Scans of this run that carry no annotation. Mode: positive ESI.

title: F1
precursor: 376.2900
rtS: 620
mz: [95.0627,99.0454,107.9669,113.1178,125.1324,133.0970,135.1141,141.1424,142.1250,169.1112,184.1736,190.1287,191.1410,205.1321,215.0972,221.1118,223.1310,231.1984,236.1825,257.1929,277.1397,278.1576,294.0826,317.2165,335.1206,336.1445,336.2222,358.3178]
intensity: [69,51,60,77,54,51,51,71,51,94,60,51,54,100,69,57,54,80,57,57,80,51,60,51,71,60,56,89]

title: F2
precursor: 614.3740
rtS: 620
mz: [80.0537,97.1034,133.0824,133.0903,144.0662,144.9270,166.0923,175.1292,177.1245,210.1197,232.1236,238.1076,245.1713,267.1207,337.2383,355.0075,357.1559,371.1679,385.1805,392.1014,487.2422,514.2676,521.2469,537.2510,552.2949,562.9566,564.4001,573.2826]
intensity: [31,27,27,39,29,29,24,25,48,28,25,31,70,24,51,100,24,36,29,25,65,29,25,52,36,25,30,29]

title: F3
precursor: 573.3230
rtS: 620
mz: [59.0505,71.0847,131.0630,163.1062,177.0860,241.8943,267.1536,287.1845,289.9980,302.9337,312.2656,314.6765,339.0444,352.9495,385.2878,402.9084,418.9522,419.3658,453.2657,472.3230,475.2133,477.7790,495.2579,498.2667,510.2672,540.3767,548.3053,555.2891]
intensity: [35,27,33,30,27,30,27,29,100,27,32,68,45,35,30,29,36,33,41,39,53,30,30,47,52,53,32,64]

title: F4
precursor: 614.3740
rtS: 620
mz: [72.0777,133.0882,149.0196,200.8657,251.1746,266.1183,267.1614,275.7999,288.9702,291.2271,336.2276,337.2281,366.2800,410.3934,418.2867,422.3048,467.3487,479.3096,484.3575,495.2656,498.2978,498.9279,523.1655,529.4318,531.4525,557.3600,576.3506,597.4054]
intensity: [35,100,37,40,55,44,42,40,37,40,51,39,48,37,40,37,39,59,48,37,40,62,37,39,72,86,62,53]

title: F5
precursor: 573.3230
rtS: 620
mz: [147.0012,152.1535,176.0702,189.1117,196.9074,215.1332,297.2287,305.0789,305.2522,359.2083,371.1484,372.1195,395.7657,448.2933,473.2661,481.0920,499.3791,518.9576,527.3068,535.3492,545.9434]
intensity: [45,70,68,48,57,55,43,43,55,100,45,52,45,41,45,43,52,48,45,75,45]

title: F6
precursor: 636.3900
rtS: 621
mz: [85.1074,118.0763,177.1069,210.1117,222.1901,228.1180,243.9936,245.1404,291.2344,309.8077,312.2592,322.9659,350.1630,399.2083,411.1217,449.2430,487.2381,503.3664,505.3447,509.1016,509.3165,519.1276,521.1970,529.3116,536.0516,578.8667,599.3030,605.5662]
intensity: [100,46,84,45,36,43,36,36,50,45,88,36,52,41,43,45,39,36,52,54,36,43,38,98,39,38,73,45]

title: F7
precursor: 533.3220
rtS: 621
mz: [168.0688,197.0901,210.1227,215.1080,235.1750,253.0716,279.2212,287.1289,295.1809,313.2317,316.1305,317.9922,373.1117,389.1558,395.1467,415.4678,435.3384,452.9360,453.0505,457.7579,460.2402,486.4405,488.2433,495.7449,497.3270,504.8312,508.3090,515.4007]
intensity: [47,53,30,55,55,30,43,37,40,37,35,38,62,37,43,35,33,42,40,30,48,47,30,35,30,73,100,40]

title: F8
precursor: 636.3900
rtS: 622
mz: [117.0841,117.0919,135.1459,199.1333,224.2393,248.1925,271.1503,351.8196,379.2517,409.3175,416.1326,421.0344,437.2156,442.0185,486.7843,487.2357,492.2812,517.3775,524.1348,548.7849,550.7357,556.0750,566.8511,579.7578,595.3320,599.9941,618.5177,636.3822]
intensity: [10,11,14,30,12,12,10,14,14,17,10,10,14,11,33,11,12,12,18,10,11,10,20,13,10,10,15,100]

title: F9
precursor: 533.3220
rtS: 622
mz: [81.0720,177.1173,205.1160,212.1360,246.1875,294.9660,305.1719,307.1725,315.2266,318.0209,326.1900,343.2153,345.1342,346.1266,354.2415,356.1686,380.9579,385.2798,397.2508,421.0150,492.2539,497.3474,498.2780,499.3320,504.8167,518.8637,525.9361,530.7412]
intensity: [43,43,45,77,45,53,100,43,45,60,79,55,45,83,47,43,43,72,60,47,57,83,49,45,60,64,60,45]

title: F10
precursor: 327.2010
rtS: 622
mz: [91.0577,119.0583,158.9822,165.0705,174.1236,175.0657,179.0491,192.1549,197.1389,207.0967,214.0612,224.9217,227.1661,230.0935,237.9430,243.1087,245.1022,257.2048,271.1867,283.1390,286.2245,287.2402,292.2169,310.0767,312.2162]
intensity: [28,42,30,27,27,33,31,45,58,27,30,31,36,37,61,30,66,100,30,28,40,34,51,30,30]

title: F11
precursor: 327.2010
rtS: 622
mz: [78.9081,126.0611,137.1321,141.0421,156.9931,164.0824,173.9868,179.1057,189.0520,209.0613,217.8807,237.1559,245.1303,246.0634,249.1493,258.1071,267.0984,270.0543,285.1722,286.1017,292.2125,295.1393,298.1420,309.1992,310.0848,310.0949,310.2131,327.1980]
intensity: [65,29,37,94,37,37,36,32,96,42,31,36,36,54,67,31,31,42,37,56,31,37,40,68,100,32,87,31]

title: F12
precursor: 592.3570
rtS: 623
mz: [112.1143,133.0814,140.0776,155.1010,165.0916,193.0581,257.1308,277.2178,302.0802,321.2484,341.2694,362.1805,411.7187,455.6858,491.3043,507.0900,509.4478,509.9173,511.8782,534.3411,538.9460,543.0014,555.1621,557.3640,559.5626,560.8060,575.1136,581.0803]
intensity: [39,41,43,37,35,37,39,41,92,47,35,41,35,65,35,37,39,39,39,49,37,69,47,51,61,88,100,39]

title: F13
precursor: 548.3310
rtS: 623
mz: [102.0640,115.9644,137.0618,151.1048,154.1230,221.0684,279.0869,297.1290,318.1358,345.1849,359.7356,363.7618,371.1723,392.1956,405.1609,407.1994,437.1748,444.2740,449.1201,466.2587,467.2740,470.1581,471.4625,491.3760,519.2513,531.3157,531.4366]
intensity: [35,76,35,82,82,47,55,35,35,41,35,41,39,76,35,45,47,35,39,45,49,47,41,39,39,100,49]

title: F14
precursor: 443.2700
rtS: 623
mz: [101.0693,106.9602,119.0896,139.0791,145.0535,164.9223,173.0818,179.1018,188.0689,214.1298,222.1146,223.1067,228.1483,237.9937,259.0454,288.1314,304.1934,317.1029,335.7241,344.1892,361.1819,379.2628,383.1868,385.2829,385.2913,403.2214,409.1933,416.3223]
intensity: [26,36,25,26,30,24,91,22,26,24,25,21,26,23,26,27,26,48,27,100,21,24,24,26,62,84,24,39]

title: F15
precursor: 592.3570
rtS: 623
mz: [95.0821,121.0726,179.1112,235.2222,294.2504,301.0755,311.1982,328.2402,353.1919,360.1279,385.2589,395.1793,441.3607,450.9899,457.2692,467.2447,468.2946,475.2514,481.3982,489.2983,491.3263,493.8131,497.2735,506.3026,552.2653,552.4432,557.8209,582.1723]
intensity: [41,43,41,41,100,48,57,61,78,65,43,59,65,43,41,91,43,52,43,83,78,72,50,63,43,46,54,72]

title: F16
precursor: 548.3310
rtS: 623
mz: [69.0714,99.0733,116.0503,117.0921,216.1868,222.1085,249.1405,255.0723,271.1213,284.1357,323.1698,359.1937,367.1320,368.2035,389.3198,416.9851,460.2205,468.0842,470.9651,476.2756,480.2167,489.1608,489.2860,490.2557,507.1556,507.1710,508.0272,532.3082]
intensity: [45,35,35,36,36,42,36,36,40,96,53,35,35,71,44,36,44,36,38,35,45,44,40,44,39,83,38,100]

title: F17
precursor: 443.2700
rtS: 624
mz: [137.1281,145.1070,191.1151,222.1192,230.1079,231.1418,274.9442,282.1830,288.1217,301.1923,314.3097,328.9955,344.1665,353.1472,357.2682,362.2763,375.7523,383.1252,385.2922,402.3091,403.1570,403.2106,403.2899,404.9475,406.9870,413.1389,425.2505,429.1508]
intensity: [20,23,33,35,23,20,23,34,100,21,23,37,43,43,22,29,34,26,44,24,29,76,25,36,25,24,27,28]

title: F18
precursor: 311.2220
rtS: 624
mz: [95.0858,109.1047,110.0919,121.1080,123.1169,137.1432,149.1331,163.1529,180.8081,184.9840,189.0072,189.0812,189.1296,196.0988,197.0985,205.2082,207.1210,210.1310,212.1155,214.1192,215.1286,229.1270,238.9532,241.1635,253.1485,267.1198,270.1389,294.1857]
intensity: [56,44,20,27,100,50,50,33,21,20,20,20,20,52,26,30,23,21,22,23,28,25,28,20,24,56,23,27]

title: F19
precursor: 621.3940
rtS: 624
mz: [89.0672,169.0023,212.1095,308.9803,343.2142,368.2088,382.1740,383.1385,385.1848,391.2788,403.2519,423.2002,470.7589,479.2048,497.0229,543.9918,548.4108,562.4725,564.3802,571.8901,581.3565,587.3495,592.3655,593.3956,603.3312,604.3023,604.3403,611.5076]
intensity: [41,41,39,49,67,73,49,49,100,51,51,59,73,47,43,41,39,41,53,41,41,45,73,90,45,67,59,41]

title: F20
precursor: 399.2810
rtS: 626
mz: [57.0704,81.0747,97.0618,109.1135,130.9613,137.1289,196.9555,201.0145,202.0963,255.1596,262.1053,263.1020,269.1837,271.2043,273.1154,277.9776,299.2168,312.9989,315.1646,315.1800,316.1699,317.1054,317.2259,341.0161,348.2899,353.2634,359.1363,359.1957]
intensity: [76,90,32,58,26,32,47,32,26,26,26,70,43,54,32,41,34,30,34,100,87,43,36,28,32,30,33,26]

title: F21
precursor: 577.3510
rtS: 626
mz: [139.9153,205.0408,225.0326,229.0501,263.1915,274.1943,277.1077,298.2591,302.0882,306.0126,334.1881,354.2459,384.2694,393.3492,416.0115,423.2846,440.4082,461.2841,477.2094,483.2800,491.2876,493.1134,493.1683,506.3697,510.1508,526.3199,532.3712,546.3263]
intensity: [45,33,49,35,100,89,33,55,35,82,36,89,33,33,33,33,42,33,51,44,35,36,33,36,33,42,44,36]

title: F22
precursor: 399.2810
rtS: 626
mz: [87.0502,133.0638,173.1315,173.1414,175.1530,186.9021,189.0171,207.1593,224.1970,225.1482,227.9475,249.0701,285.9530,295.1375,313.2012,318.3079,359.1499,359.1639,381.2124,381.2806]
intensity: [97,37,36,31,33,28,33,100,27,30,30,28,27,28,66,30,31,39,94,34]

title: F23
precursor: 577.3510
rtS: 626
mz: [64.9802,77.0417,145.1043,155.1409,194.1233,275.1225,298.2380,311.1857,366.1981,367.1960,401.2456,403.1892,411.1793,416.7711,421.2189,423.3129,429.9496,432.7505,464.0725,465.7784,482.2676,484.2478,489.2869,499.2940,542.3076,543.1445,554.6671]
intensity: [36,100,74,34,38,75,38,51,64,34,40,34,57,42,36,43,38,51,79,36,38,36,34,34,38,38,64]

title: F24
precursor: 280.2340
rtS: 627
mz: [67.0529,69.0719,71.0884,81.0703,81.0761,84.0515,91.0525,91.0600,93.0683,93.0738,95.0853,95.0920,96.0945,98.0978,105.0706,107.0856,109.1020,119.0860,121.0966,121.1056,123.1234,133.1003,133.1078,137.0964,137.1350,147.1165,201.0483,202.0489]
intensity: [18,32,16,38,26,15,33,47,31,26,100,75,15,27,42,21,79,28,26,25,33,22,18,23,17,27,44,87]

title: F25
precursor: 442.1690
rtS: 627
mz: [60.0438,85.1060,124.0728,151.1270,157.0162,174.0705,214.0131,231.0905,272.1878,280.9255,295.1339,322.2417,328.0812,334.2097,362.1752,380.1010,384.2393,401.1795,401.2220,401.3270,402.2123,402.2374,402.2921,404.2835,414.1915,424.3533,425.2577,434.9041]
intensity: [34,39,36,100,36,39,56,34,36,42,34,37,36,41,37,41,56,47,63,41,42,34,34,34,37,36,41,36]

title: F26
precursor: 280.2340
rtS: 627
mz: [67.0556,69.0717,79.0538,79.0635,81.0708,83.0864,91.0507,91.0570,93.0710,95.0855,95.0954,105.0689,105.0770,106.0774,107.0881,109.1000,109.1075,110.1009,111.0856,119.0864,121.1030,123.0887,133.1015,147.1169,161.1322,201.0468,202.0523,245.2294]
intensity: [25,24,14,24,52,19,12,24,16,100,14,31,19,19,19,37,14,13,16,27,32,20,43,24,14,12,58,22]

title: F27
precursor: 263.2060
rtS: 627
mz: [55.0539,65.0402,67.0529,79.0551,81.0681,81.0732,91.0576,93.0693,94.0747,95.0830,105.0729,107.0905,109.0997,118.9262,119.0859,119.0921,121.1025,133.0998,135.1148,135.1214,136.9278,147.1177,150.1101,161.1335,206.1254,220.1254,245.2316,249.0544]
intensity: [24,13,18,54,33,37,35,31,16,100,63,40,32,24,21,19,29,38,14,27,39,41,14,14,18,27,23,15]

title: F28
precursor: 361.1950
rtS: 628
mz: [84.0555,111.0070,111.0141,120.9546,129.0190,138.9976,139.0073,141.1291,163.0977,173.0857,184.1027,185.0842,186.0845,189.0186,204.0773,219.1189,223.1324,238.8870,239.0620,264.1527,267.0749,316.2354,319.2132,321.2318,344.1748,344.2206,345.1716,347.1135]
intensity: [5,41,18,8,100,5,4,7,9,5,5,4,6,7,6,6,6,8,5,5,5,6,6,23,12,12,9,5]

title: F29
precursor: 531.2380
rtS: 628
mz: [111.0620,112.9956,133.1102,138.0625,142.9352,190.1180,194.1245,208.9679,247.1064,262.9789,305.0572,340.1684,354.2391,378.1403,408.7752,411.3031,412.1024,412.3120,425.2057,430.1864,432.7027,440.2928,449.1525,449.2140,451.3079,500.0135,513.3745,515.2673]
intensity: [66,43,47,57,45,43,53,60,81,43,60,53,43,45,70,81,45,70,43,45,62,79,43,45,44,64,100,72]

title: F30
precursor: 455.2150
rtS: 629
mz: [90.0620,97.0715,123.0457,135.0673,138.0723,139.9973,158.9253,165.1257,172.0002,176.9940,203.9495,209.1146,214.0594,233.1095,262.1102,278.0724,285.1073,285.2075,286.1992,333.2505,342.2122,371.1643,374.2134,374.2798,414.2002,415.2677,424.3404,438.4201]
intensity: [48,30,65,61,100,30,41,48,67,29,30,38,46,58,35,30,72,35,35,35,36,29,91,29,35,33,35,32]

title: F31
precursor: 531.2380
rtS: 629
mz: [114.8957,115.0712,125.9428,220.0611,266.9287,273.1609,297.2102,329.1961,357.1568,360.2599,363.2470,367.1909,372.2717,374.1512,381.0543,390.9429,407.1575,411.3089,412.3190,417.9961,431.2579,449.2329,451.2929,451.3213,479.2569,490.8184,491.2768,495.2637]
intensity: [34,34,34,35,57,35,35,50,74,62,40,39,40,45,40,37,40,100,57,35,35,40,64,87,35,40,42,42]

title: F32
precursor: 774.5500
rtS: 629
mz: [59.0460,101.0613,101.0925,117.0956,159.0980,159.1100,176.1349,208.1339,217.1360,217.1499,275.1200,275.1864,289.2251,391.2648,402.1422,454.1300,489.1678,529.9403,531.2414,549.3049,562.0834,573.3223,578.3614,631.9772,734.3224,757.4146,757.5254,774.5557]
intensity: [6,100,8,18,6,6,6,7,12,27,5,12,8,5,8,6,5,5,5,13,8,8,8,5,7,17,15,18]

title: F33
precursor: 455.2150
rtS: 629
mz: [89.0589,96.0808,138.0703,147.0023,182.0985,200.1267,200.2054,226.1004,236.1498,239.8828,256.0828,256.2611,259.0728,260.8547,269.0427,283.2641,288.1104,291.1075,297.1037,323.1142,333.7284,337.1608,365.1882,371.1582,372.2698,381.2056,415.2378,427.1395]
intensity: [28,25,32,22,41,25,31,100,30,24,28,28,24,28,23,24,59,23,23,34,38,22,37,38,24,34,23,24]

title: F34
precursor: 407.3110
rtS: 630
mz: [71.0864,95.0901,97.1071,101.0575,113.1505,133.0864,152.1408,156.1677,189.0888,190.1275,227.8665,239.1524,243.0952,250.1331,255.0680,265.1589,284.1910,327.0504,352.2813,362.2419,366.2325,367.1548,367.2001,367.2188,367.2357,367.2913,369.0741,390.2322]
intensity: [7,5,5,5,5,5,5,7,6,7,11,5,8,8,17,7,12,11,5,5,5,14,100,47,12,6,6,5]

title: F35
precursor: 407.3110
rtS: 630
mz: [89.0581,89.0649,112.0938,112.1061,117.0284,124.9365,173.0136,189.0180,200.0814,201.0278,212.0139,228.1314,230.9894,235.1342,241.1023,255.0819,267.1745,285.1283,285.1395,287.8359,305.2036,347.0640,349.2804,366.2061,367.1969,367.2202,372.2013,385.1094]
intensity: [13,8,4,5,4,4,5,4,8,7,6,6,4,4,8,7,6,4,9,4,4,4,13,13,100,41,4,4]

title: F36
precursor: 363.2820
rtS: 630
mz: [71.0882,89.0612,98.9854,107.0759,109.0976,121.0406,133.0834,133.0950,163.0875,191.1411,197.9331,205.1010,207.1095,219.0871,235.1200,237.1232,238.1073,245.1207,255.1446,259.2248,263.1938,290.1743,318.2343,322.2262,324.2293,343.2477,346.2129,346.2565]
intensity: [6,21,100,10,5,8,5,10,6,7,5,5,7,6,11,9,6,6,7,6,8,15,7,15,9,8,15,14]

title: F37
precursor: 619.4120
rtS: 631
mz: [107.9620,190.1477,209.1787,228.1637,271.1402,274.9225,289.1290,311.2469,314.8086,321.2289,342.2044,358.1242,359.3004,359.3297,378.9819,386.2575,435.1819,463.2429,464.5639,495.3767,538.4059,546.2942,561.4551,573.3149,575.3317,586.8611,589.6647,614.7332]
intensity: [54,50,48,44,50,46,37,48,37,48,41,35,37,37,56,100,57,44,43,37,52,37,98,43,39,37,39,61]

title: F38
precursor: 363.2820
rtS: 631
mz: [69.0694,79.0546,80.9717,87.0468,89.0563,89.0622,90.0611,98.9865,121.1049,133.0911,149.1314,186.0853,187.1413,196.1831,205.0798,218.0417,235.1678,236.2167,237.1082,253.1789,273.2050,276.1991,321.2138,322.2243,323.2273,323.2501,345.3148,346.1915]
intensity: [5,4,4,9,7,15,9,100,4,8,6,7,4,14,5,8,8,6,9,4,5,4,4,6,4,15,4,5]

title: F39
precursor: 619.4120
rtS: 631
mz: [140.0675,157.0833,213.0910,233.1301,293.2357,299.2348,301.0685,305.0897,345.0773,349.1547,353.1770,367.2013,367.2364,404.6767,430.3060,444.3178,450.7402,462.9172,525.3000,538.3937,560.4053,583.3412,591.8555]
intensity: [30,33,33,100,47,30,33,32,33,35,33,30,42,65,33,40,30,33,67,35,33,33,47]

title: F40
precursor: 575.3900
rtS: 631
mz: [186.1346,208.1029,238.1174,272.1106,297.2668,319.1439,323.1655,338.2258,343.0026,367.2040,412.3100,417.4065,420.1942,425.4313,437.0593,437.2610,490.9743,494.2546,497.3111,513.2325,516.3394,529.2169,534.2746,539.2580,544.2791,546.1648,557.3685]
intensity: [24,26,42,27,31,43,34,30,32,100,28,32,34,24,27,24,64,30,27,27,43,24,24,24,26,32,26]

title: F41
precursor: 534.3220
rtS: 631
mz: [126.1024,268.1289,273.0143,349.0526,376.3461,381.1920,434.6906,468.8746,489.3352,493.3956,516.3930]
intensity: [80,72,84,76,80,100,76,76,72,72,92]

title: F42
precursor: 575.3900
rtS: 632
mz: [161.1164,177.1274,201.0667,201.1347,236.1707,244.1123,259.1244,260.0958,265.1089,275.2449,276.1458,284.1668,297.1395,297.2402,324.2350,333.2039,373.1599,377.1238,407.2778,413.3505,415.7581,515.8231,526.3159,533.3110,533.5993,535.1665,536.2469,552.2993]
intensity: [39,70,61,46,41,83,50,46,39,43,52,48,43,91,43,39,56,39,43,39,50,48,100,43,43,70,46,48]

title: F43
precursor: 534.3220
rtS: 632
mz: [101.0976,133.0954,145.0655,215.0528,241.2040,257.1113,266.1820,296.2550,317.2265,335.2281,373.1690,411.8213,413.8900,417.1039,433.2077,451.0156,451.9581,485.2922,494.1321,517.4039]
intensity: [53,33,24,24,100,43,32,57,30,33,24,24,25,33,33,55,37,60,24,24]

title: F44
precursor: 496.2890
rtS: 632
mz: [64.9794,112.1191,137.0986,141.1145,152.0773,161.0610,201.0394,213.0153,256.9111,267.0790,273.1408,283.1884,287.2629,298.0876,298.1150,302.1665,330.9337,335.1383,341.1886,342.2004,364.1230,381.2796,389.3624,414.9244,429.2808,455.2610,457.1572,460.3141]
intensity: [42,40,46,46,50,42,56,44,75,40,69,54,42,69,40,40,50,87,50,42,73,50,44,50,42,42,46,100]

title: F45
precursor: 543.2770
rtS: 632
mz: [100.1105,107.9735,125.0232,129.0883,155.0110,221.0284,243.1802,257.1679,278.0616,310.2349,317.1998,354.2425,366.7249,379.1449,383.1159,400.2259,401.2266,402.2607,420.2607,444.2430,455.2678,460.2076,463.2497,463.2640,465.2478,503.2717,506.3408,526.2589]
intensity: [38,78,52,38,46,36,46,40,40,36,36,100,44,42,44,36,38,44,42,56,38,74,90,34,62,46,36,38]

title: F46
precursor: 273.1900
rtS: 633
mz: [53.0358,70.0619,97.0466,121.0937,131.0935,151.1481,157.0335,157.0769,171.0832,171.1005,177.9184,181.0881,190.1062,190.1831,192.1432,215.1913,217.1602,222.0558,225.8718,232.1317,244.1116,256.2666,258.1275]
intensity: [45,60,45,70,100,52,70,75,60,48,45,52,45,98,50,80,50,73,48,78,52,75,52]

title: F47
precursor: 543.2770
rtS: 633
mz: [81.0705,129.0700,130.9647,153.0979,209.9672,222.0407,264.1890,265.1126,288.9464,311.0556,339.2683,367.2133,372.2292,379.1576,380.2292,396.0703,398.2422,416.2173,416.3183,419.2395,431.2616,462.1406,463.2358,463.2565,481.3084,500.3073,503.0697,503.2362]
intensity: [33,51,43,30,35,35,39,49,32,42,38,43,71,100,39,71,59,71,41,39,41,35,38,87,43,32,33,36]

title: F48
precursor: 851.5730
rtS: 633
mz: [383.1873,390.3215,435.1415,453.3054,527.5128,572.3838,608.7509,740.4179,767.5034,769.9696,775.2849,788.1522,810.9604,851.5797]
intensity: [2,5,2,2,2,2,2,2,2,4,2,2,2,100]

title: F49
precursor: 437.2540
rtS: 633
mz: [80.9490,89.0610,95.0861,138.0633,145.0631,149.0247,154.0174,171.0394,201.0033,209.0466,229.0077,242.1235,255.2430,268.7511,269.1633,275.1933,277.1770,313.1437,334.1444,351.1583,355.2033,356.1881,357.1562,377.2644,377.2960,394.2574,396.2636,434.8697]
intensity: [35,34,32,25,30,26,25,26,30,40,31,36,32,29,90,26,27,39,29,27,27,30,100,26,26,27,32,27]

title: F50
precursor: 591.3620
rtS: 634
mz: [89.0598,171.0068,193.1449,200.0424,238.0058,259.1370,322.0874,341.2531,372.2606,390.1226,401.9183,408.2239,441.2202,441.3307,469.2757,476.2899,487.9857,509.2160,509.9820,512.2614,536.9512,544.3532,551.2031,553.5728,556.3788,568.8646,571.1465,591.3541]
intensity: [25,28,37,40,26,36,29,25,44,38,30,28,30,30,32,32,28,28,26,26,33,29,70,62,44,26,26,100]

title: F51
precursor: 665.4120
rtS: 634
mz: [133.0827,155.0786,338.2383,344.2075,359.7824,363.2477,367.2137,370.7356,377.1794,381.3393,399.2311,458.9294,519.3331,542.7861,544.0293,552.3382,566.8762,583.8108,585.3429,608.2393,608.8731,623.5208,625.2316,626.2996,632.1740,643.0488,647.5574,649.3829]
intensity: [43,54,54,41,57,52,59,41,39,39,43,67,43,43,39,43,41,54,43,39,100,46,41,46,48,43,39,50]

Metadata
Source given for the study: cover crops
Preparation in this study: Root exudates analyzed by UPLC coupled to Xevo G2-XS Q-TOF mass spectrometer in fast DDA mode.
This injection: material: root exudate
Project: CoverCrop RootExudates LCMS/MS DDA
Repository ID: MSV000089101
